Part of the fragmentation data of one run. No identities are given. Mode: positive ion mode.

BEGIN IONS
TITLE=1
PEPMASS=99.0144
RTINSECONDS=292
81.070 28
87.005 100
88.005 32
90.948 14
96.010 2
97.010 8
END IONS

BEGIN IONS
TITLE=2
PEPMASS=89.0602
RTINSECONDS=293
87.005 100
END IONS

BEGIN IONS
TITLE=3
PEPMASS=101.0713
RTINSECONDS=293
83.050 100
84.090 6
89.003 39
90.001 5
92.971 4
98.008 5
99.006 4
101.071 22
END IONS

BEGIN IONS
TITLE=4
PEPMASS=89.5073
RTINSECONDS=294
87.005 100
87.506 2
END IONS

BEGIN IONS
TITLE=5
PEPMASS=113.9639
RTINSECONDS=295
90.948 100
91.002 6
96.081 5
108.959 6
113.964 53
END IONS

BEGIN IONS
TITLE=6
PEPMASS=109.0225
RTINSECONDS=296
81.070 22
86.007 100
88.953 2
94.042 3
95.012 3
END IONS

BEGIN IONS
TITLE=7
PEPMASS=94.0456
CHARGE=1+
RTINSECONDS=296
80.035 35
80.945 4
82.014 100
91.002 7
92.000 14
94.042 4
END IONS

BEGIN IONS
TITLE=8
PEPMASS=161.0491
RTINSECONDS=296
105.034 6
114.971 8
120.022 4
129.028 9
133.065 5
137.987 35
138.033 81
147.038 100
156.043 8
END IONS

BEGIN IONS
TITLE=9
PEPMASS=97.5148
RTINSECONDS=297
86.007 100
88.953 6
90.948 6
END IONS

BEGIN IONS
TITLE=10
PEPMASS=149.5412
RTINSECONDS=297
80.946 21
82.033 3
93.034 5
93.070 4
98.956 13
99.003 3
105.034 7
105.963 36
107.086 4
109.093 3
116.966 76
121.029 55
122.019 5
122.033 4
129.028 15
130.966 4
138.033 74
139.982 43
140.951 12
144.961 6
147.038 100
END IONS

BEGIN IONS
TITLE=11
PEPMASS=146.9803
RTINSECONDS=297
84.960 3
105.954 13
123.964 100
124.015 10
146.980 3
END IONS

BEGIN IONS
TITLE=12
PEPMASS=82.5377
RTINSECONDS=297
80.035 100
END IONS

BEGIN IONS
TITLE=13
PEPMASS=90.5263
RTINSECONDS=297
82.490 4
84.946 8
87.505 8
88.005 100
END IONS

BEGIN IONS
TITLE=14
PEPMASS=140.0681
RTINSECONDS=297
80.946 8
81.034 1
96.079 1
98.956 3
105.034 3
111.969 4
114.089 3
116.966 19
129.028 3
138.033 21
140.068 100
END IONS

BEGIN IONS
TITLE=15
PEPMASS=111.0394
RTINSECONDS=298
87.005 10
88.005 100
93.070 4
97.010 32
END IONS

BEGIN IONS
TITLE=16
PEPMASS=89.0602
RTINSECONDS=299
87.005 100
END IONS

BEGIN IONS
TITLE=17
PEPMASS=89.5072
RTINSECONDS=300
87.005 100
87.506 3
END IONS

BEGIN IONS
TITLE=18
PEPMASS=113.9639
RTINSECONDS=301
81.996 4
90.948 100
91.001 11
91.058 3
96.081 7
108.959 7
113.964 52
END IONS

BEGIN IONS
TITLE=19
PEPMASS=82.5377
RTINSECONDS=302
80.035 100
END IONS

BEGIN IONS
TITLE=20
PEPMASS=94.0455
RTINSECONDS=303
80.035 31
82.014 100
83.015 4
91.001 2
94.042 3
END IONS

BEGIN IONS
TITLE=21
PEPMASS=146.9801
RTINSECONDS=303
84.960 3
105.954 16
119.086 2
123.965 100
124.015 11
146.980 3
END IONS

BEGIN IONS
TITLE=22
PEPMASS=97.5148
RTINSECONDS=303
86.007 100
88.953 8
END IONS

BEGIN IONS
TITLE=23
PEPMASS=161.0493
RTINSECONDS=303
84.960 5
88.022 4
96.961 3
105.070 3
114.971 12
117.070 4
119.086 2
129.028 16
132.969 4
133.065 15
133.101 3
137.987 72
138.033 82
147.038 100
150.956 2
156.044 5
END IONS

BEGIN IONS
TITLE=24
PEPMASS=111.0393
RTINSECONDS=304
87.005 10
88.005 100
93.070 5
97.010 36
END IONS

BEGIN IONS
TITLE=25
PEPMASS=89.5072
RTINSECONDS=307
87.005 100
87.506 3
END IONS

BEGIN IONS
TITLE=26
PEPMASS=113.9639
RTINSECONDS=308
90.948 100
91.002 11
91.058 4
96.081 6
108.958 6
113.964 63
END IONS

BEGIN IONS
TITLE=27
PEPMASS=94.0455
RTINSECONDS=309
80.035 19
82.014 100
83.015 4
91.002 4
91.975 3
92.000 5
END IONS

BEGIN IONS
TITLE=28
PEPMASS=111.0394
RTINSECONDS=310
87.004 10
88.005 100
93.071 5
97.010 32
END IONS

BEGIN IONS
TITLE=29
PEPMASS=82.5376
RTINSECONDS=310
80.035 100
END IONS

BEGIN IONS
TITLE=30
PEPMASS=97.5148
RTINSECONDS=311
86.007 100
88.953 9
90.948 5
91.020 4
END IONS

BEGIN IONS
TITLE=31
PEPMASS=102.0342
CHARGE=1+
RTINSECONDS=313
84.053 2
85.019 3
88.024 100
91.002 3
97.008 6
END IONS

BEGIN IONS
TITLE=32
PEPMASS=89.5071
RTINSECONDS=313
87.005 100
87.506 3
END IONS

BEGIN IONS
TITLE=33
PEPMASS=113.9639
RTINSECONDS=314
90.948 100
91.001 10
91.058 2
96.081 8
97.065 2
108.959 6
113.964 68
END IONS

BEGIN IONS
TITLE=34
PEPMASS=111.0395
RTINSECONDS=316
83.050 3
87.004 7
88.005 100
91.055 3
93.070 4
97.010 29
END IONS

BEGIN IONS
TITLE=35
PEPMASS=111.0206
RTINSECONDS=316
87.005 11
88.005 100
93.070 3
97.010 32
END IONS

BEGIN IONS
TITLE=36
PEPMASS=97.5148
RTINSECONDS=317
86.007 100
90.948 9
END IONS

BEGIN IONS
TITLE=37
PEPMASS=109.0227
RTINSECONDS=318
81.070 22
86.007 100
87.009 3
95.012 2
END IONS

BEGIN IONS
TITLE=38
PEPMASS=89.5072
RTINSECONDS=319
87.005 100
87.506 3
END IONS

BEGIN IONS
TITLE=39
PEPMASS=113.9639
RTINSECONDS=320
90.948 100
91.001 13
96.081 5
108.958 6
113.964 65
END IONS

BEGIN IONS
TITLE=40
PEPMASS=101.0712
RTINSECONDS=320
83.050 100
84.090 5
89.003 45
90.001 13
98.008 17
99.007 3
101.071 34
END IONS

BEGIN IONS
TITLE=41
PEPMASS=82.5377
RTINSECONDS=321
80.035 100
82.538 18
END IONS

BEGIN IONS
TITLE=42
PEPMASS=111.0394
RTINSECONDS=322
87.005 7
88.005 100
93.071 2
97.010 24
98.961 2
END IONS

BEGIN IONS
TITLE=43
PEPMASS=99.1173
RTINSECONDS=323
81.070 44
87.005 26
88.005 100
90.948 5
97.010 34
END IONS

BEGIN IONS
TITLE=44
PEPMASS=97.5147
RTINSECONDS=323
86.007 100
88.953 10
90.948 7
95.012 5
END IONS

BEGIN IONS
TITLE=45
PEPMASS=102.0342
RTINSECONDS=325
84.053 3
85.018 3
88.024 100
END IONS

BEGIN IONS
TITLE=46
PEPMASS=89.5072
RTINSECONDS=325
87.005 100
87.506 2
END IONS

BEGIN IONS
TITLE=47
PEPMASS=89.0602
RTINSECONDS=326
87.005 100
END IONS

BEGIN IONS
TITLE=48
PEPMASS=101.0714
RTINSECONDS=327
83.050 100
84.089 7
89.003 48
90.001 9
98.008 19
99.006 4
101.072 25
END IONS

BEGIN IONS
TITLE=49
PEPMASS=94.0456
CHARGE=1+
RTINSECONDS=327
80.035 23
82.014 100
83.015 3
94.042 3
END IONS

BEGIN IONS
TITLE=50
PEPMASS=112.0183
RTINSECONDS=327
88.005 4
88.953 8
89.002 100
97.010 4
98.008 28
END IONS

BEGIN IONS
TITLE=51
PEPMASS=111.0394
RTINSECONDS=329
87.005 9
88.005 100
93.070 2
97.010 32
END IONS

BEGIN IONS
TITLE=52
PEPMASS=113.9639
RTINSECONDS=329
90.948 100
91.001 14
96.081 8
97.065 2
108.958 7
113.964 67
END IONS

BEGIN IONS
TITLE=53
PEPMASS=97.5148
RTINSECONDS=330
86.007 100
88.953 9
END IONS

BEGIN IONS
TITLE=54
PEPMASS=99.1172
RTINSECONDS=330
81.070 46
87.005 24
88.005 100
90.948 6
96.010 2
97.010 36
END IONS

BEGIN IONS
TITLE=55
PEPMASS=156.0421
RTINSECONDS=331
90.948 3
112.053 2
113.964 11
114.965 10
130.063 7
131.975 2
132.977 2
136.856 2
156.042 100
END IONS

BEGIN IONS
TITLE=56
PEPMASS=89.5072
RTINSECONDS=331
87.005 100
87.506 3
END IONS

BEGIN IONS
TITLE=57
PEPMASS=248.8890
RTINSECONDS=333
88.986 4
115.898 4
150.068 23
160.125 9
161.096 100
192.911 4
218.191 18
234.066 6
END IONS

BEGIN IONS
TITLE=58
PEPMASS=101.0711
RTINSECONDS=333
82.110 3
83.050 100
84.089 5
89.002 43
90.001 9
98.008 6
99.006 7
101.071 28
END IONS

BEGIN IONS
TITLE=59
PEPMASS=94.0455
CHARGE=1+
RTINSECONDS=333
80.035 23
82.014 100
83.015 4
94.042 3
END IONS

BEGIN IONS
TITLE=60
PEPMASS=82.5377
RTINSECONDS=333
80.035 100
END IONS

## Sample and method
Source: Streptomyces albus
Instrument: Q Exactive
Preparation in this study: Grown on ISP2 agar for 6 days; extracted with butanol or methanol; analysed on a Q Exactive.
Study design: Streptomyces albus ATCC 21838 was grown on ISP2 agar and extracted with butanol and methanol to profile its metabolites.
Sample: strain: ATCC 21838; time: 6 days; medium: ISP2 agar
Study: Streptomyces albus ATCC 21838
Repository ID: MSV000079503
